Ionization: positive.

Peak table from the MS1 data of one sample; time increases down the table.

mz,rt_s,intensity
281.052,93,6.7e1
770.983,93,6.6e1
117.038,93,6.5e1
478.014,93,5.8e1
633.098,93,5.5e1
114.039,93,5.4e1
520.154,93,5.3e1
913.078,93,5.3e1
1372.083,93,4.7e1
899.072,93,4.5e1
1368.097,94,1.3e2
1424.010,94,1.3e2
706.018,94,1.1e2
463.978,94,7.9e1
636.030,94,6.9e1
715.206,94,6.8e1
960.005,94,6.2e1
693.016,94,5.1e1
517.103,94,4.8e1
922.036,94,4.1e1
447.005,94,1.8e2
467.971,94,1.3e2
380.082,94,9.9e1
449.000,94,9.0e1
656.028,94,8.5e1
463.986,94,8.4e1
1428.007,94,7.7e1
297.082,94,6.6e1
658.027,94,5.5e1
1059.929,94,5.1e1
1052.924,94,4.4e1
556.067,94,4.1e1
476.014,95,1.9e2
147.071,95,9.9e1
1056.920,95,8.8e1
768.979,95,8.4e1
486.982,95,6.5e1
711.003,95,4.6e1
848.069,95,4.5e1
532.984,95,1.1e2
460.026,95,1.0e2
656.037,95,7.5e1
708.007,95,6.9e1
744.945,95,4.5e1
416.017,96,1.6e2
253.964,96,9.8e1
637.038,96,8.6e1
458.005,96,4.7e1
533.980,96,4.6e1
958.988,96,4.6e1
709.997,96,4.5e1
251.969,96,1.5e2
178.038,96,1.3e2
412.016,96,1.1e2
294.982,96,8.1e1
145.051,96,6.2e1
674.034,96,5.8e1
407.020,96,5.7e1
704.024,96,4.9e1
746.944,96,4.3e1
639.037,97,1.8e2
292.992,97,1.2e2
700.023,97,1.1e2
730.051,97,1.1e2
720.033,97,8.2e1
147.074,97,8.0e1
953.013,97,7.9e1
950.056,97,7.7e1
394.011,97,6.8e1
148.062,97,6.6e1
490.978,97,4.7e1
331.929,97,4.2e1
496.975,97,1.7e2
972.987,97,9.2e1
736.041,97,8.7e1
948.065,97,8.5e1
455.001,97,5.6e1
361.957,98,5.4e1
186.982,99,6.6e1
408.021,99,4.5e1
326.971,100,1.2e2
231.976,100,9.1e1
263.017,100,8.9e1
252.972,100,8.8e1
487.016,100,6.0e1
392.011,100,5.5e1
293.988,100,4.3e1
289.985,100,8.0e1
229.972,100,5.7e1
364.969,100,4.8e1
308.968,100,4.7e1
247.045,100,4.6e1
261.058,101,1.4e2
413.009,101,1.2e2
224.974,101,8.6e1
378.983,101,7.1e1
171.970,101,5.1e1
147.936,101,5.0e1
228.969,101,1.7e2
217.958,101,4.7e1
